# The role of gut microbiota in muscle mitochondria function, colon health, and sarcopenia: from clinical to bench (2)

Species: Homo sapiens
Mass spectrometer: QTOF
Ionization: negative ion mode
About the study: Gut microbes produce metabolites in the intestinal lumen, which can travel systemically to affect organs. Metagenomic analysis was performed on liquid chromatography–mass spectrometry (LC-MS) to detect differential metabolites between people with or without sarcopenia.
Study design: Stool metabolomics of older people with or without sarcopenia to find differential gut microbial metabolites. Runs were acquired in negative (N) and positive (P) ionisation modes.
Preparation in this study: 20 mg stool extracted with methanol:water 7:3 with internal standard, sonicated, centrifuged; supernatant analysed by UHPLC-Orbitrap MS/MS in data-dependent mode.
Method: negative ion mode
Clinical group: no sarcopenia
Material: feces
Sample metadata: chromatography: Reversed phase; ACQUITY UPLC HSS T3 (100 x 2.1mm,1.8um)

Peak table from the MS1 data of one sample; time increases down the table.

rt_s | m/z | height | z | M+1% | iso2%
202 | 357.213 | 3.8e2 | - | - | -
202 | 217.851 | 3.5e2 | - | - | -
202 | 121.029 | 1.3e3 | - | - | -
202 | 377.135 | 1.2e3 | - | - | -
202 | 353.116 | 6.0e2 | - | - | -
202 | 388.001 | 5.7e2 | - | - | -
202 | 420.074 | 5.2e2 | - | - | -
202 | 419.134 | 3.9e2 | - | - | -
202 | 257.130 | 3.6e2 | - | - | -
202 | 243.123 | 3.0e2 | - | - | -
203 | 187.098 | 3.8e2 | - | - | -
204 | 221.046 | 9.7e2 | - | - | -
204 | 244.064 | 7.7e2 | - | - | -
204 | 459.990 | 7.2e2 | - | - | -
204 | 133.066 | 5.0e2 | - | - | -
204 | 337.124 | 4.2e2 | - | - | -
204 | 981.016 | 3.9e2 | - | - | -
204 | 184.885 | 2.8e2 | - | - | -
204 | 335.126 | 1.1e3 | - | - | -
204 | 493.290 | 1.0e3 | - | - | -
204 | 461.988 | 7.0e2 | - | - | -
204 | 88.040 | 6.2e2 | - | - | -
204 | 239.095 | 6.2e2 | - | - | -
204 | 243.897 | 4.1e2 | - | - | -
204 | 115.041 | 3.1e2 | - | - | -
205 | 281.248 | 2.7e2 | - | - | -
205 | 239.059 | 1.0e3 | - | - | -
205 | 367.212 | 4.5e2 | - | - | -
205 | 300.194 | 4.2e2 | - | - | -
206 | 372.213 | 5.2e2 | - | - | -
206 | 255.232 | 3.7e2 | - | - | -
206 | 131.071 | 9.4e2 | - | - | -
206 | 225.080 | 7.4e2 | - | - | -
206 | 195.933 | 5.2e2 | - | - | -
206 | 367.095 | 3.9e2 | - | - | -
206 | 363.940 | 3.1e2 | - | - | -
206 | 166.865 | 3.0e2 | - | - | -
207 | 394.114 | 8.4e2 | - | - | -
207 | 399.121 | 6.5e2 | - | - | -
207 | 321.905 | 2.7e2 | - | - | -
